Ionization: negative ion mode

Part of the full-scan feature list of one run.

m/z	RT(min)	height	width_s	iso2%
627.458	16.65	1.1e1	4	-
573.423	16.66	1.8e1	4	-
219.828	16.66	1.1e1	5	-
118.928	16.67	1.5e1	7	-
1001.267	16.67	1.2e1	3	-
178.847	16.67	9.1e0	5	-
160.850	16.67	8.2e0	6	-
198.861	16.68	2.3e1	3	-
125.930	16.68	2.2e1	9	-
695.534	16.68	1.5e1	3	-
160.911	16.68	4.1e0	5	-
465.336	16.68	3.1e1	5	-
925.212	16.68	2.2e1	5	-
714.498	16.68	1.3e1	7	-
712.525	16.68	7.8e0	6	-
637.145	16.69	1.3e1	3	-
789.211	16.69	1.3e1	6	-
120.899	16.69	9.5e0	6	-
719.566	16.69	8.1e0	4	-
135.898	16.70	1.4e1	5	-
901.686	16.71	2.4e1	7	-
1001.255	16.71	1.4e1	9	-
125.901	16.71	5.1e0	5	-
509.335	16.72	2.7e1	4	-
765.577	16.72	1.5e1	4	-
714.173	16.72	1.4e1	6	-
519.352	16.72	1.2e1	4	-
102.935	16.73	1.4e1	6	-
926.233	16.74	2.2e1	4	-
459.315	16.74	1.5e1	5	-
178.836	16.76	9.1e0	3	-
681.527	16.77	2.4e1	6	-
711.496	16.77	1.9e1	3	-
901.669	16.77	1.6e1	5	-
947.177	16.77	7.1e0	5	-
495.317	16.79	2.5e1	3	-
701.514	16.79	9.1e0	6	-
485.276	16.79	2.6e1	2	-
669.439	16.79	1.5e1	5	-
725.535	16.80	8.1e0	4	-
764.581	16.81	3.0e1	4	-
833.607	16.81	5.3e0	7	-
263.169	16.82	2.4e1	4	-
902.678	16.82	1.5e1	7	-
299.250	16.82	8.8e0	4	-
811.216	16.82	7.7e0	8	-
132.862	16.83	8.1e0	5	-
692.541	16.84	2.0e1	13	-
684.515	16.84	1.9e1	5	-
653.506	16.84	1.4e1	5	-
926.234	16.84	1.8e1	5	-
695.550	16.84	1.7e1	5	-
184.862	16.86	2.5e1	14	-
717.560	16.86	2.2e1	4	-
283.269	16.86	1.1e1	4	-
713.163	16.87	2.5e1	4	-
765.591	16.87	2.2e1	2	-
182.989	16.87	1.5e1	8	-
235.826	16.87	1.0e1	7	-
137.890	16.87	8.1e0	6	-
682.526	16.88	1.0e1	7	-
611.459	16.88	6.1e0	3	-
805.628	16.90	2.8e1	14	-
639.470	16.90	1.6e1	8	-
721.499	16.90	8.1e0	3	-
714.173	16.90	1.5e1	4	-
265.150	16.90	1.1e1	7	-
917.643	16.90	8.2e0	5	-
125.928	16.91	1.5e1	8	-
507.334	16.91	1.2e1	3	-
234.825	16.92	2.9e1	4	-
293.181	16.92	1.9e1	5	-
150.888	16.92	9.1e0	4	-
902.715	16.92	7.6e0	3	-
485.285	16.93	2.9e1	5	-
925.214	16.93	2.9e1	3	-
646.518	16.93	7.6e0	8	-
263.163	16.94	2.7e1	7	-
684.502	16.94	1.8e1	4	-
198.863	16.94	1.8e1	3	-
409.274	16.94	7.1e0	5	-
533.448	16.95	6.1e0	4	-
293.188	16.95	1.5e1	5	-
573.435	16.96	8.2e0	4	-
459.334	16.97	1.9e1	4	-
819.474	16.97	1.4e1	3	-
183.856	16.97	5.1e0	5	-
777.564	16.99	6.3e0	5	-
184.862	17.00	2.9e1	5	-
571.382	17.01	2.4e1	3	-
325.181	17.01	2.2e1	16	-
737.547	17.01	1.2e1	4	-
114.933	17.01	1.8e1	7	-
120.898	17.01	1.1e1	8	-
132.868	17.02	2.3e1	6	-
669.509	17.02	2.2e1	3	-
627.452	17.02	1.3e1	4	-
242.177	17.03	2.2e1	5	-
197.809	17.03	1.5e1	5	-
691.527	17.04	3.1e1	5	-
